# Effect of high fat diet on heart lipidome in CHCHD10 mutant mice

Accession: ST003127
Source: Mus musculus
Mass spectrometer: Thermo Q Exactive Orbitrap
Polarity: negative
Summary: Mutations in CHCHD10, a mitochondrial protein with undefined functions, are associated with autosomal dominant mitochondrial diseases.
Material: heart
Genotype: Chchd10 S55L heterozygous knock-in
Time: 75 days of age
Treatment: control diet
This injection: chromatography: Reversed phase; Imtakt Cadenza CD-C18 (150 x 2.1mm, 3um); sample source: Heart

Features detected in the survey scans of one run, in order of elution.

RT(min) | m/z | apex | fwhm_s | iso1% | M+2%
21.95 | 930.6983 | 5.6e4 | 11 | - | -
21.95 | 744.5926 | 5.3e4 | 15 | - | -
21.97 | 862.7110 | 3.9e5 | 8 | 29 | -
21.97 | 746.5933 | 3.5e5 | 8 | 46 | 14
21.97 | 632.5963 | 2.4e5 | 8 | 40 | -
21.97 | 795.4390 | 7.6e4 | 12 | - | -
21.97 | 879.7003 | 7.5e4 | 11 | 40 | -
21.97 | 793.4409 | 6.4e4 | 11 | 53 | -
21.97 | 992.6648 | 5.8e4 | 9 | 72 | -
21.99 | 846.6587 | 5.6e5 | 9 | 55 | 47
21.99 | 924.6771 | 3.5e5 | 8 | 70 | 25
21.99 | 826.6349 | 2.7e5 | 11 | - | -
21.99 | 792.5854 | 1.3e5 | 9 | 52 | -
21.99 | 941.7016 | 1.3e5 | 15 | 57 | -
21.99 | 1219.8137 | 1.1e5 | 20 | 59 | -
21.99 | 757.4646 | 9.9e4 | 12 | 59 | 70
21.99 | 810.6836 | 7.2e4 | 8 | 57 | -
21.99 | 914.6475 | 6.9e4 | 7 | - | -
21.99 | 819.6855 | 6.3e4 | 9 | 67 | -
22.01 | 705.5772 | 3.2e5 | 6 | 41 | -
22.01 | 890.6985 | 1.8e5 | 12 | 56 | -
22.01 | 751.5684 | 1.6e5 | 8 | 52 | 17
22.01 | 1120.7426 | 7.0e4 | 16 | 72 | -
22.01 | 1167.7832 | 6.2e4 | 13 | 76 | -
22.01 | 717.7136 | 6.2e4 | 23 | - | -
22.01 | 1103.7522 | 6.1e4 | 14 | 87 | -
22.07 | 1094.7266 | 1.1e5 | 9 | 60 | -
22.07 | 754.6573 | 8.0e4 | 13 | - | -
22.07 | 983.7335 | 7.9e4 | 14 | - | -
22.09 | 1123.7812 | 3.0e5 | 11 | 78 | -
22.09 | 1077.7358 | 9.8e4 | 9 | 63 | 27
22.09 | 494.1064 | 9.7e4 | 34 | 29 | -
22.09 | 492.1095 | 9.6e4 | 34 | - | -
22.09 | 744.6280 | 5.5e4 | 7 | - | -
22.11 | 1149.7965 | 1.7e5 | 14 | 65 | -
22.11 | 797.3834 | 1.6e5 | 6 | 43 | -
22.11 | 782.3895 | 1.1e5 | 6 | - | -
22.11 | 396.1464 | 1.0e5 | 38 | - | -
22.11 | 784.3857 | 8.7e4 | 7 | - | -
22.11 | 600.8966 | 8.0e4 | 16 | - | -
22.11 | 745.6312 | 7.5e4 | 18 | 53 | -
22.11 | 1061.7779 | 6.6e4 | 12 | 83 | -
22.11 | 808.4056 | 5.9e4 | 5 | - | -
22.13 | 1028.7697 | 9.4e4 | 8 | 87 | -
22.13 | 570.9012 | 6.2e4 | 9 | - | -
22.15 | 634.8821 | 3.8e5 | 31 | 37 | 33
22.15 | 638.5726 | 3.4e5 | 16 | - | -
22.15 | 958.7912 | 2.3e5 | 7 | 68 | -
22.15 | 602.8922 | 1.8e5 | 31 | 59 | 32
22.15 | 632.8873 | 1.4e5 | 29 | - | -
22.15 | 852.6483 | 9.1e4 | 8 | 61 | -
22.15 | 1054.7855 | 8.6e4 | 7 | 86 | -
22.15 | 271.0550 | 8.1e4 | 40 | - | -
22.15 | 424.1780 | 7.7e4 | 37 | - | -
22.15 | 944.7767 | 7.6e4 | 9 | 77 | -
22.15 | 631.8918 | 7.3e4 | 12 | - | -
22.15 | 824.4958 | 7.3e4 | 6 | - | -
22.15 | 822.4951 | 7.2e4 | 8 | - | -
22.15 | 781.5095 | 7.1e4 | 7 | - | -
22.15 | 810.6389 | 6.0e4 | 15 | 55 | -
22.17 | 760.6079 | 5.6e5 | 15 | - | -
22.17 | 771.4801 | 4.5e5 | 7 | 58 | 65
22.17 | 806.5978 | 2.9e5 | 14 | 68 | 20
22.17 | 807.4581 | 2.9e5 | 7 | 39 | 83
22.17 | 833.7004 | 2.9e5 | 10 | 55 | -
22.17 | 791.5385 | 2.5e5 | 8 | 40 | -
22.17 | 972.8064 | 1.9e5 | 7 | 53 | -
22.17 | 814.6321 | 1.6e5 | 8 | 48 | -
22.17 | 633.8861 | 1.5e5 | 31 | - | -
22.17 | 986.8220 | 1.2e5 | 7 | 76 | -
22.17 | 1330.2110 | 1.1e5 | 5 | 120 | 105
22.17 | 811.4537 | 1.0e5 | 8 | - | -
22.17 | 762.6156 | 9.5e4 | 12 | - | -
22.17 | 601.8969 | 9.5e4 | 13 | - | -
22.17 | 940.7993 | 8.4e4 | 9 | - | -
22.17 | 379.1565 | 8.3e4 | 38 | - | -
22.17 | 736.6468 | 8.3e4 | 9 | - | -
22.17 | 671.5939 | 8.1e4 | 6 | 45 | -
22.17 | 859.5269 | 5.5e4 | 8 | - | -
22.19 | 784.6229 | 2.4e5 | 10 | 57 | -
22.19 | 715.6198 | 1.8e5 | 10 | 35 | -
22.19 | 654.6048 | 1.3e5 | 7 | 38 | -
22.19 | 1099.7790 | 1.2e5 | 8 | 61 | -
22.19 | 744.5902 | 9.4e4 | 9 | - | -
22.19 | 407.1877 | 6.6e4 | 33 | - | -
22.19 | 692.1469 | 5.6e4 | 10 | - | -
22.20 | 916.7022 | 5.2e5 | 9 | 58 | -
22.20 | 890.6860 | 3.1e5 | 9 | 63 | 18
22.20 | 698.6310 | 2.4e5 | 9 | 41 | -
22.20 | 688.6026 | 9.5e4 | 12 | - | -
22.20 | 933.6932 | 8.7e4 | 12 | 55 | -
22.20 | 1085.7809 | 7.9e4 | 10 | 82 | -
22.20 | 728.6423 | 7.1e4 | 10 | 42 | -
22.20 | 735.6282 | 6.4e4 | 10 | - | -
22.22 | 745.4637 | 2.7e5 | 9 | 40 | 59
22.22 | 765.5215 | 1.5e5 | 9 | - | -
22.22 | 1367.9023 | 1.3e5 | 9 | 96 | -
22.22 | 718.6384 | 1.2e5 | 8 | 45 | -
22.22 | 676.6247 | 9.2e4 | 8 | - | -
22.22 | 718.5739 | 7.9e4 | 6 | - | -
22.22 | 393.1722 | 7.5e4 | 45 | - | -
22.22 | 907.6768 | 7.4e4 | 9 | 61 | -
22.22 | 1314.2254 | 7.0e4 | 5 | 87 | -
22.22 | 918.7594 | 6.1e4 | 13 | - | -
22.22 | 984.6894 | 5.8e4 | 7 | - | -
22.24 | 780.5828 | 2.9e5 | 8 | 61 | 18
22.24 | 807.6837 | 2.2e5 | 8 | 65 | 13
22.24 | 1494.9515 | 1.9e5 | 9 | - | -
22.24 | 1304.1966 | 1.4e5 | 7 | 71 | 66
22.24 | 624.5936 | 1.1e5 | 7 | - | -
22.24 | 758.6066 | 1.1e5 | 9 | 56 | -
22.24 | 1278.1804 | 9.6e4 | 6 | 113 | 67
22.24 | 878.6654 | 8.7e4 | 7 | - | -
22.24 | 785.4366 | 8.2e4 | 5 | - | -
22.24 | 782.5121 | 7.7e4 | 13 | - | -
22.24 | 788.5469 | 7.1e4 | 10 | - | -
22.24 | 796.4800 | 7.0e4 | 5 | - | -
22.24 | 761.5261 | 6.9e4 | 7 | - | -
22.24 | 755.4941 | 5.8e4 | 9 | 62 | -
22.26 | 761.6118 | 2.7e5 | 14 | - | -
22.26 | 1543.9651 | 2.3e5 | 8 | 101 | -
22.26 | 781.4408 | 2.0e5 | 12 | 41 | 94
22.26 | 1125.7927 | 1.7e5 | 19 | 64 | -
22.26 | 786.6349 | 1.6e5 | 14 | 47 | -
22.26 | 932.7773 | 1.4e5 | 9 | 81 | -
22.26 | 667.5489 | 1.3e5 | 9 | - | -
22.26 | 870.7053 | 1.3e5 | 7 | 55 | -
22.26 | 1004.7702 | 1.2e5 | 7 | 80 | -
22.26 | 1030.7860 | 9.6e4 | 14 | - | -
22.26 | 787.5413 | 6.7e4 | 13 | - | -
22.26 | 918.7081 | 6.3e4 | 14 | - | -
22.26 | 795.4807 | 6.2e4 | 6 | - | -
22.26 | 666.1582 | 6.0e4 | 8 | - | -
22.26 | 850.4996 | 5.7e4 | 6 | - | -
22.28 | 887.7244 | 2.9e5 | 8 | 60 | 19
22.28 | 650.6102 | 1.3e5 | 12 | 52 | 14
22.28 | 1566.9646 | 1.3e5 | 93 | 34 | -
22.28 | 254.0648 | 8.7e4 | 40 | - | -
22.28 | 748.4033 | 8.5e4 | 6 | - | -
22.28 | 904.7127 | 8.4e4 | 7 | 49 | -
22.30 | 1393.9186 | 2.0e5 | 12 | 80 | -
22.30 | 714.6076 | 5.7e4 | 5 | - | -
22.32 | 410.1623 | 9.6e4 | 37 | - | -
22.32 | 1031.7891 | 5.2e4 | 12 | - | -
22.34 | 1419.9349 | 5.6e5 | 12 | 89 | -
22.34 | 1441.9158 | 9.0e4 | 7 | 86 | -
22.36 | 1552.9094 | 1.5e5 | 7 | 87 | 48
22.36 | 980.7701 | 9.7e4 | 8 | 66 | -
22.36 | 248.9219 | 5.6e4 | 15 | - | -
22.38 | 1530.9263 | 1.5e5 | 8 | 77 | 51
22.40 | 1011.7646 | 6.5e5 | 11 | 82 | 35
22.40 | 828.6499 | 6.1e5 | 8 | 52 | 14
22.40 | 1491.9301 | 8.8e4 | 9 | 87 | -
22.40 | 1006.7832 | 7.3e4 | 12 | 63 | -
22.40 | 738.6626 | 6.1e4 | 9 | 53 | -
22.40 | 755.6537 | 5.2e4 | 8 | - | -
22.42 | 723.6264 | 2.9e5 | 9 | 49 | -
22.42 | 985.7487 | 2.1e5 | 8 | 81 | 22
22.42 | 696.6426 | 1.5e5 | 8 | - | -
22.42 | 1483.9039 | 6.3e4 | 8 | 86 | -
22.44 | 1580.9371 | 1.4e5 | 8 | 76 | 44
22.44 | 265.1480 | 1.3e5 | 16 | - | -
22.44 | 1585.9363 | 1.1e5 | 8 | 76 | 39
22.44 | 1195.8140 | 7.4e4 | 9 | 81 | -
22.44 | 747.4798 | 6.3e4 | 9 | 97 | -
22.44 | 1028.7725 | 5.3e4 | 9 | - | -
22.46 | 669.6241 | 5.1e5 | 8 | 25 | 4
22.46 | 685.6115 | 4.1e5 | 6 | 41 | -
22.46 | 729.6369 | 1.7e5 | 8 | 51 | -
22.48 | 712.6481 | 3.3e5 | 8 | 53 | 17
22.48 | 1433.9506 | 1.7e5 | 13 | 91 | 46
22.48 | 658.5946 | 1.2e5 | 6 | 47 | -
22.48 | 702.6179 | 5.7e4 | 8 | - | -
22.48 | 1101.7961 | 5.6e4 | 6 | - | -
22.50 | 634.6119 | 3.4e5 | 9 | 49 | 12
22.50 | 946.7907 | 3.3e5 | 6 | 53 | 24
22.50 | 960.8063 | 3.1e5 | 6 | 65 | 23
22.50 | 748.6074 | 3.1e5 | 7 | 40 | 13
22.50 | 1369.9178 | 2.6e5 | 8 | 73 | 36
22.50 | 1545.9760 | 1.9e5 | 8 | 91 | 59
22.50 | 974.8223 | 1.6e5 | 6 | 88 | -
22.50 | 759.7594 | 1.2e5 | 19 | - | -
22.50 | 1544.9658 | 1.2e5 | 7 | - | -
22.50 | 794.5970 | 1.1e5 | 6 | 50 | -
22.50 | 708.6424 | 9.9e4 | 13 | - | -
22.50 | 377.2728 | 9.1e4 | 27 | - | -
22.50 | 821.6999 | 8.3e4 | 6 | - | -
22.50 | 1102.7995 | 6.9e4 | 6 | - | -
22.50 | 774.6289 | 6.7e4 | 6 | 64 | -
22.50 | 1579.9140 | 5.6e4 | 8 | - | -
22.50 | 1063.7942 | 5.6e4 | 11 | 81 | 63
22.50 | 1087.7959 | 5.5e4 | 5 | - | -
22.52 | 1443.9310 | 5.5e5 | 6 | 95 | -
22.52 | 1493.9455 | 5.0e5 | 6 | 89 | -
22.52 | 340.2033 | 1.3e5 | 59 | - | -
22.52 | 1056.8021 | 1.0e5 | 7 | 64 | -
22.52 | 1417.9172 | 9.1e4 | 8 | 113 | -
22.52 | 1556.9372 | 7.0e4 | 5 | - | -
22.54 | 1127.8085 | 1.7e5 | 6 | 57 | -
22.56 | 664.6246 | 1.5e5 | 7 | - | -
